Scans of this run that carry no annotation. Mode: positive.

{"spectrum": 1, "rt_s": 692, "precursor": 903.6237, "masses": [158.963,226.950,362.929,430.916,473.230,487.248,515.244,516.245,519.235,520.245,531.240,547.267,548.271,559.225,566.891,575.265,576.268,591.262,592.263,606.284,634.883,661.302,662.305,663.305,702.860,770.853,871.538,901.547], "heights": [10,50,18,12,12,15,27,19,15,13,13,10,12,10,13,95,32,33,18,10,26,100,38,14,13,19,10,34]}

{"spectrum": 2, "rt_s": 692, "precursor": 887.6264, "masses": [158.962,200.953,226.948,355.341,362.927,430.913,447.220,460.235,460.273,487.352,491.232,515.247,519.223,533.253,575.255,576.279,583.901,593.273,615.279,641.425,744.510,809.543,827.555,828.549,829.542,869.534,871.590,885.567], "heights": [55,28,100,24,24,39,22,26,21,22,21,40,21,24,86,34,25,26,23,22,23,28,45,55,23,24,23,45]}

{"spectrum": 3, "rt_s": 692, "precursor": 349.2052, "masses": [109.104,125.130,173.087,217.005,228.849,282.079,334.882,347.131,347.178], "heights": [60,73,56,50,56,73,66,69,100]}

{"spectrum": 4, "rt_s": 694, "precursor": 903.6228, "masses": [226.951,362.930,430.911,459.212,461.227,498.901,515.244,516.249,519.236,520.247,521.253,531.240,575.266,576.269,577.262,591.261,592.274,593.277,606.283,634.876,661.303,662.303,702.870,770.848,872.539,883.534,884.536,901.549], "heights": [32,15,28,12,12,16,25,14,12,23,12,12,100,42,15,37,11,13,21,33,100,46,24,18,20,11,12,69]}

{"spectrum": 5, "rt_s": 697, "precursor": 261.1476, "masses": [89.974,98.052,183.863,188.971,189.119,190.867,195.136,259.072,259.107], "heights": [59,58,51,51,84,52,52,100,61]}

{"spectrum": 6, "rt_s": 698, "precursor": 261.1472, "masses": [189.026,196.021,258.194,259.136], "heights": [93,91,84,100]}

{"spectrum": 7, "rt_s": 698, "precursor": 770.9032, "masses": [60.044,159.003,198.030,201.005,227.007,232.081,233.034,236.196,236.266,295.005,308.823,310.761,363.013,431.019,432.026,470.141,487.848,499.026,512.482,541.042,567.016,572.999,635.023,699.704,703.036,722.261,749.687,767.738], "heights": [8,42,13,8,100,9,11,8,11,12,10,11,56,30,10,11,8,27,8,11,25,8,12,10,17,11,9,14]}

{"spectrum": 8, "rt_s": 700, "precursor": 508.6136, "masses": [167.131,171.003,175.035,227.007,236.195,271.211,303.060,304.966,329.194,361.872,369.887,371.255,382.359,395.339,397.321,438.346,439.255,443.424,453.896,461.336,464.518,469.435,469.468,479.015,491.577,505.909,506.655,506.693], "heights": [57,57,65,49,57,60,56,84,79,56,69,100,59,55,55,91,92,49,87,55,59,64,48,57,59,63,59,52]}

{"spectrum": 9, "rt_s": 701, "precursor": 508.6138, "masses": [140.115,141.080,167.141,171.097,221.208,227.002,286.880,303.028,306.970,369.978,371.242,373.293,419.327,423.331,437.328,439.254,440.244,442.388,449.374,470.433,505.446,506.596,506.651,506.677], "heights": [59,45,48,50,64,45,46,61,52,64,59,51,55,44,36,61,51,44,65,61,45,34,100,44]}

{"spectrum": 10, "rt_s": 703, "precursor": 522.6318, "masses": [156.175,159.004,184.932,188.962,227.011,255.091,272.143,294.124,295.238,298.238,320.944,330.926,375.077,384.042,388.939,389.947,397.174,408.665,453.263,455.418,485.901,519.699,520.440,520.511,520.668,520.706,520.939,522.637], "heights": [33,25,79,28,75,30,24,25,26,25,40,32,25,26,58,40,27,27,28,33,25,40,28,27,27,100,25,27]}

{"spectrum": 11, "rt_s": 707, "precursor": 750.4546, "masses": [159.037,205.263,227.061,244.063,329.176,333.183,335.090,363.107,439.524,501.152,655.641,678.927,679.920,693.664,694.694,709.720,710.723,710.846,711.122,711.721,712.725,713.721,714.694,714.742,714.891,747.065,747.206,748.203], "heights": [18,11,19,10,9,10,10,9,10,9,9,17,14,15,9,100,57,13,15,58,56,12,10,9,10,11,22,34]}

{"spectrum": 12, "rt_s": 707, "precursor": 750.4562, "masses": [159.036,227.059,266.087,334.118,363.098,499.812,523.847,607.565,653.660,653.762,678.924,683.754,683.868,693.674,703.213,706.172,709.718,710.726,710.836,711.716,712.733,713.728,747.211,747.918,748.028,748.215,748.724,748.915], "heights": [7,11,5,6,7,6,6,5,6,6,11,5,6,7,6,7,100,54,5,65,16,7,8,7,6,13,6,8]}

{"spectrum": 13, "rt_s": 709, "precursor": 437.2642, "masses": [159.040,171.042,206.149,208.172,231.094,253.003,263.808,267.100,299.116,301.223,301.323,301.355,321.015,321.904,335.036,353.357,360.685,371.339,372.170,374.255,390.373,395.376,423.763,434.423,434.473,435.166,435.426,435.500], "heights": [50,42,42,42,31,36,37,35,38,40,59,53,85,35,36,33,35,100,35,34,33,37,38,42,35,45,62,53]}

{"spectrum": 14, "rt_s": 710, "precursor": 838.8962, "masses": [147.188,159.040,175.023,198.072,227.061,228.077,229.074,266.089,295.080,363.102,363.261,430.329,431.124,461.098,499.144,531.646,543.578,567.162,609.202,635.181,635.242,697.415,703.207,703.902,771.217,771.865,771.919,797.915], "heights": [5,9,6,5,100,5,6,10,5,12,6,6,20,5,23,5,6,22,5,10,7,5,28,5,11,6,6,5]}

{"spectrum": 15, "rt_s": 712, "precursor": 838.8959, "masses": [130.017,157.029,159.000,227.005,228.010,231.147,266.026,337.020,363.012,383.361,431.018,499.017,519.099,543.557,567.022,568.033,568.071,572.168,601.010,603.653,605.655,635.025,636.033,638.066,703.033,769.660,771.043,771.656], "heights": [6,8,14,100,10,7,19,10,18,6,16,22,7,6,36,7,7,6,6,6,6,15,9,7,25,6,8,6]}

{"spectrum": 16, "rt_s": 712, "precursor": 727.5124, "masses": [111.077,119.113,133.101,133.131,227.004,242.979,252.936,253.939,283.339,329.321,370.960,431.022,437.405,475.068,547.526,560.322,567.021,592.954,613.493,635.052,657.547,660.984,662.966,685.598,686.600,687.610,725.640,725.731], "heights": [15,15,16,21,25,15,28,19,14,15,21,17,15,15,20,14,21,41,16,16,18,17,20,100,35,17,20,25]}

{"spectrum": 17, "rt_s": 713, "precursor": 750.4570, "masses": [227.003,693.515,709.551,710.555,711.551,712.551], "heights": [4,7,100,50,63,21]}

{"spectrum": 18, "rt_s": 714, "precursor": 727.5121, "masses": [159.003,201.004,209.041,227.002,284.039,300.049,316.343,320.939,337.389,349.998,365.394,384.316,475.445,499.024,507.266,522.424,592.383,592.953,593.968,657.506,685.601,686.602,687.607,698.659,720.050,724.132,725.718,725.768], "heights": [33,51,33,76,37,42,35,34,39,36,36,41,33,43,34,40,34,41,35,34,48,100,53,38,34,37,55,56]}

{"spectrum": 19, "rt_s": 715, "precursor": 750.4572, "masses": [709.554,710.557,711.554,712.557,713.558], "heights": [100,45,53,22,4]}

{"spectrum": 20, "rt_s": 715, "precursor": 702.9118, "masses": [147.152,159.002,224.016,227.006,229.010,289.172,295.010,295.105,320.203,345.243,346.249,361.225,363.014,366.385,392.428,402.348,431.018,431.089,499.017,500.008,567.027,567.152,568.959,636.564,663.608,669.446,699.149,699.181], "heights": [7,37,7,94,7,10,13,9,7,13,19,11,13,7,7,9,100,10,14,7,23,8,7,7,10,9,7,14]}

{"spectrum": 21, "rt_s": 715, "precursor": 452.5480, "masses": [159.006,173.113,191.037,200.035,216.978,227.014,257.005,304.928,314.251,320.945,368.312,405.934,449.473,450.364], "heights": [85,100,85,60,80,65,63,68,60,78,70,58,73,43]}

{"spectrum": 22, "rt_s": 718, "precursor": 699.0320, "masses": [159.038,227.059,251.252,255.206,295.089,345.349,355.080,363.098,431.119,432.139,449.403,493.359,496.111,498.211,499.144,527.562,531.640,533.091,567.161,610.366,629.882,631.567,635.202,664.731,686.640,695.940,696.766,696.964], "heights": [31,100,7,8,12,7,8,29,64,8,7,7,7,7,24,7,7,7,28,8,8,8,7,8,7,7,7,7]}

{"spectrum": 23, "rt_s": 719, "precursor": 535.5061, "masses": [139.137,159.044,183.050,226.893,227.060,263.256,266.088,299.300,363.083,371.346,402.133,402.443,410.377,431.120,438.721,441.515,450.715,453.009,454.994,473.160,486.240,492.789,532.610,532.721,533.086,533.639,533.835], "heights": [55,48,33,40,100,40,43,39,32,35,71,41,36,36,41,39,36,39,36,35,32,45,52,28,50,30,33]}

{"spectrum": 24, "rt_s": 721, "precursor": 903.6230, "masses": [159.040,227.059,295.078,363.096,431.122,499.143,505.462,519.484,520.493,521.504,567.157,574.526,575.539,576.563,593.550,606.577,607.581,635.180,635.582,662.614,663.622,703.202,737.221,771.213,883.967,884.967,885.965,901.985], "heights": [19,67,12,19,25,23,10,18,46,10,33,13,20,12,10,35,23,17,10,11,14,27,10,16,24,17,10,100]}

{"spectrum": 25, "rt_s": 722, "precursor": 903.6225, "masses": [158.999,227.005,266.024,363.014,431.018,499.021,519.361,520.375,567.023,575.400,576.389,593.421,594.423,606.427,607.420,635.030,636.021,661.471,703.031,703.620,771.029,772.051,839.044,852.740,883.753,884.753,885.757,901.764], "heights": [9,53,7,17,20,10,11,17,13,10,7,7,9,9,7,26,7,11,34,8,21,7,14,8,11,10,11,100]}

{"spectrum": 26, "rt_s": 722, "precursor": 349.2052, "masses": [218.228,234.018,241.183,265.190,280.267,281.996,318.733,347.254], "heights": [71,64,69,100,75,67,67,86]}

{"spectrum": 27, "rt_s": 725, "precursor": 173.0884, "masses": [107.969,118.063,130.032,132.078,145.107,158.957,159.085,159.109,160.108,171.100,171.151], "heights": [54,74,60,59,62,62,53,63,71,100,54]}

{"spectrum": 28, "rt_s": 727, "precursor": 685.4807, "masses": [151.036,158.959,176.085,213.056,226.952,243.935,262.105,265.957,270.104,271.087,272.194,294.931,363.934,379.939,430.917,447.935,459.231,469.928,522.583,523.621,554.866,609.869,637.096,661.796,682.321,682.637,683.435,683.705], "heights": [8,7,7,7,38,7,8,9,7,7,8,7,7,7,20,8,7,9,7,7,8,7,7,7,7,7,100,15]}

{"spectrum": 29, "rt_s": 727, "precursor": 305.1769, "masses": [235.129,303.106,303.138], "heights": [88,100,65]}

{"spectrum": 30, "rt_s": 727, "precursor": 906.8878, "masses": [158.962,226.951,227.956,294.930,362.930,430.914,500.919,507.137,520.242,547.264,547.409,566.882,575.142,606.278,634.878,636.579,661.297,662.289,702.869,770.853,771.852,825.524,827.561,838.841,902.564,903.554,904.564,904.741], "heights": [32,100,19,15,27,16,10,10,18,11,10,21,11,12,30,10,13,12,34,11,10,12,12,11,15,64,26,12]}

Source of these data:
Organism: Cyanobacteria
MS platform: maXis
Preparation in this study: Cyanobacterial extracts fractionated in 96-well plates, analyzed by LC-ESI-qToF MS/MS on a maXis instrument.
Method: LC-ESI-qToF MS/MS, maXis
Project: Cyanobacteria
MassIVE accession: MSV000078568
